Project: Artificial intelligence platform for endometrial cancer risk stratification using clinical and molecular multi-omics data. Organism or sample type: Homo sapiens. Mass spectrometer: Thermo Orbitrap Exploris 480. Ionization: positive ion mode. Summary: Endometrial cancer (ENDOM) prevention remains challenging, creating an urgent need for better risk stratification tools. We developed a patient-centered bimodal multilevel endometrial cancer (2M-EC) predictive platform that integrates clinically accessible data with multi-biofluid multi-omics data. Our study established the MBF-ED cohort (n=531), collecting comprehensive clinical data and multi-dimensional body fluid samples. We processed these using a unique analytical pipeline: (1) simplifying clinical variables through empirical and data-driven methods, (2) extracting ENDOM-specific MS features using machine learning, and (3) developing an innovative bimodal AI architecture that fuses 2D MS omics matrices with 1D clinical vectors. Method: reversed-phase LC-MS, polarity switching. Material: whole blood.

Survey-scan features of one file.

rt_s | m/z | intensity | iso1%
566 | 277.216 | 4.8e6 | 19
566 | 573.451 | 4.2e6 | 49
566 | 790.559 | 2.3e6 | 43
566 | 344.262 | 2.2e6 | -
566 | 295.227 | 2.1e6 | -
566 | 256.227 | 2.1e6 | -
566 | 574.384 | 2.0e6 | 45
566 | 527.442 | 2.0e6 | -
566 | 207.174 | 1.9e6 | -
566 | 301.212 | 1.9e6 | -
566 | 189.164 | 1.4e6 | -
566 | 585.524 | 1.3e6 | -
566 | 441.372 | 1.3e6 | -
566 | 592.464 | 1.2e6 | -
566 | 375.362 | 1.1e6 | -
566 | 109.101 | 1.1e6 | -
566 | 518.322 | 1.0e6 | -
566 | 225.185 | 1.0e6 | -
566 | 746.606 | 9.7e5 | -
566 | 788.545 | 9.4e5 | -
566 | 547.356 | 7.4e5 | -
566 | 114.066 | 7.2e5 | -
566 | 429.336 | 7.2e5 | -
566 | 772.621 | 7.2e5 | -
566 | 567.462 | 6.8e5 | -
566 | 134.144 | 6.7e5 | -
566 | 317.248 | 6.2e5 | -
566 | 332.316 | 5.8e5 | -
566 | 431.388 | 4.9e5 | -
566 | 345.278 | 4.8e5 | -
567 | 501.393 | 4.9e6 | 32
567 | 549.451 | 3.0e6 | 43
567 | 725.557 | 2.8e6 | -
567 | 721.507 | 2.5e6 | 53
567 | 491.371 | 2.5e6 | -
567 | 616.176 | 2.5e6 | -
567 | 836.615 | 2.4e6 | 52
567 | 78.175 | 1.8e6 | -
567 | 251.201 | 1.6e6 | -
567 | 541.386 | 1.4e6 | -
567 | 729.591 | 1.4e6 | -
567 | 393.240 | 1.2e6 | -
567 | 570.455 | 1.1e6 | -
567 | 565.443 | 1.0e6 | -
567 | 706.539 | 9.9e5 | -
567 | 814.559 | 9.4e5 | -
567 | 489.355 | 8.9e5 | -
567 | 414.431 | 8.4e5 | -
567 | 179.143 | 7.8e5 | -
567 | 637.502 | 7.3e5 | -
567 | 566.412 | 7.1e5 | -
567 | 631.503 | 6.7e5 | -
567 | 482.361 | 5.9e5 | -
567 | 513.430 | 5.7e5 | -
567 | 515.446 | 5.6e5 | -
567 | 187.148 | 4.9e5 | -
567 | 465.374 | 4.5e5 | -
567 | 79.054 | 4.2e5 | -
568 | 505.425 | 5.1e6 | 37
568 | 780.551 | 4.2e6 | 44
568 | 149.023 | 3.7e6 | -
568 | 391.284 | 3.6e6 | -
568 | 327.227 | 3.3e6 | 24
568 | 517.387 | 2.8e6 | 33
568 | 772.584 | 2.5e6 | -
568 | 459.383 | 2.1e6 | 35
568 | 798.564 | 2.0e6 | 37
568 | 761.582 | 2.0e6 | -
568 | 568.427 | 1.9e6 | -
568 | 589.445 | 1.9e6 | 50
568 | 531.441 | 1.9e6 | 43
568 | 347.294 | 1.6e6 | -
568 | 543.402 | 1.6e6 | -
568 | 816.583 | 1.5e6 | 69
568 | 487.414 | 1.5e6 | -
568 | 95.086 | 1.5e6 | -
568 | 814.631 | 1.5e6 | 42
568 | 597.449 | 1.4e6 | -
568 | 566.439 | 1.4e6 | -
568 | 343.201 | 1.3e6 | -
568 | 515.371 | 1.0e6 | -
568 | 417.372 | 9.8e5 | -
568 | 377.341 | 9.0e5 | -
568 | 613.444 | 8.6e5 | -
568 | 559.397 | 8.5e5 | -
568 | 419.315 | 8.3e5 | -
568 | 221.222 | 8.2e5 | -
568 | 78.287 | 8.1e5 | -
568 | 600.400 | 8.1e5 | -
568 | 838.559 | 7.1e5 | -
568 | 427.357 | 6.2e5 | -
568 | 463.340 | 5.0e5 | -
568 | 391.357 | 6.1e6 | 25
568 | 820.621 | 4.0e6 | 64
568 | 651.530 | 3.5e6 | 52
568 | 310.311 | 3.3e6 | -
568 | 114.128 | 3.0e6 | -
568 | 101.120 | 2.8e6 | -
568 | 411.274 | 2.1e6 | -
568 | 555.441 | 2.1e6 | -
568 | 223.169 | 1.7e6 | -
568 | 449.362 | 1.7e6 | -
568 | 413.266 | 1.6e6 | -
568 | 461.363 | 1.6e6 | -
568 | 545.418 | 1.6e6 | -
568 | 587.428 | 1.5e6 | 52
568 | 304.285 | 1.5e6 | -
568 | 521.343 | 1.2e6 | -
568 | 604.433 | 1.2e6 | -
568 | 399.326 | 1.2e6 | -
568 | 88.290 | 1.2e6 | -
568 | 383.331 | 1.1e6 | -
568 | 429.373 | 1.1e6 | -
568 | 600.505 | 1.0e6 | -
568 | 571.434 | 1.0e6 | -
568 | 599.465 | 1.0e6 | 57
568 | 595.434 | 1.0e6 | -
568 | 136.062 | 9.9e5 | -
568 | 674.511 | 9.0e5 | -
568 | 544.339 | 8.7e5 | -
568 | 264.241 | 7.0e5 | -
568 | 413.341 | 6.9e5 | -
568 | 850.595 | 6.7e5 | -
568 | 88.401 | 6.5e5 | -
568 | 161.132 | 6.5e5 | -
568 | 275.270 | 6.4e5 | -
568 | 489.430 | 6.0e5 | -
568 | 281.239 | 5.2e5 | -
568 | 586.528 | 5.1e5 | -
568 | 279.222 | 5.0e5 | -
568 | 545.458 | 4.4e5 | -
569 | 277.285 | 1.4e6 | -
569 | 288.290 | 1.3e6 | -
569 | 612.519 | 1.2e6 | -
569 | 610.503 | 1.1e6 | -
569 | 417.336 | 7.6e5 | -
569 | 293.248 | 7.2e5 | -
569 | 390.344 | 5.9e5 | -
569 | 163.148 | 5.6e5 | -
569 | 510.355 | 5.5e5 | -
569 | 307.263 | 5.0e5 | -
570 | 529.425 | 5.0e6 | 45
570 | 403.357 | 4.7e6 | 37
570 | 433.331 | 1.7e6 | -
570 | 541.462 | 1.4e6 | -
570 | 406.376 | 1.3e6 | -
570 | 415.320 | 1.3e6 | -
570 | 397.310 | 1.1e6 | -
570 | 633.448 | 8.4e5 | -
570 | 421.367 | 8.2e5 | -
570 | 419.255 | 6.4e5 | -
570 | 289.285 | 6.1e5 | -
570 | 738.543 | 5.7e5 | -
570 | 653.546 | 4.8e6 | -
570 | 605.488 | 1.8e6 | 41
570 | 539.447 | 1.0e6 | -
570 | 371.316 | 9.8e5 | -
570 | 511.415 | 9.2e5 | -
570 | 553.457 | 7.6e5 | -
570 | 540.449 | 7.2e5 | -
570 | 546.488 | 7.1e5 | -
571 | 726.541 | 4.5e6 | 40
571 | 752.558 | 1.3e6 | -
571 | 419.352 | 1.1e6 | -
571 | 336.326 | 1.0e6 | -
571 | 482.405 | 6.1e5 | -
571 | 512.415 | 6.0e5 | -
572 | 592.493 | 1.3e6 | -
572 | 462.365 | 6.1e5 | -
572 | 425.341 | 5.7e5 | -
572 | 297.243 | 3.9e6 | 24
572 | 73.076 | 2.0e6 | -
572 | 565.403 | 1.7e6 | 42
572 | 797.617 | 1.6e6 | -
572 | 337.274 | 1.4e6 | -
572 | 145.134 | 1.4e6 | -
572 | 243.211 | 5.4e5 | -
573 | 746.568 | 2.4e6 | 57
573 | 654.549 | 2.2e6 | -
573 | 702.213 | 1.7e6 | 62
573 | 261.222 | 1.3e6 | -
573 | 559.507 | 1.2e6 | 55
573 | 315.253 | 7.6e5 | -
573 | 128.143 | 4.2e5 | -
574 | 473.318 | 1.4e6 | -
574 | 435.347 | 5.7e6 | 32
574 | 89.116 | 4.4e6 | -
574 | 405.373 | 4.2e6 | -
574 | 132.133 | 1.8e6 | -
574 | 633.520 | 1.3e6 | -
574 | 159.149 | 1.2e6 | -
574 | 132.132 | 1.2e6 | -
574 | 634.523 | 9.1e5 | -
574 | 221.154 | 9.1e5 | -
574 | 717.560 | 5.8e5 | -
574 | 728.589 | 5.6e5 | -
574 | 613.523 | 4.7e5 | -
575 | 720.553 | 1.1e6 | -
575 | 85.399 | 8.7e5 | -
575 | 629.543 | 4.9e5 | -
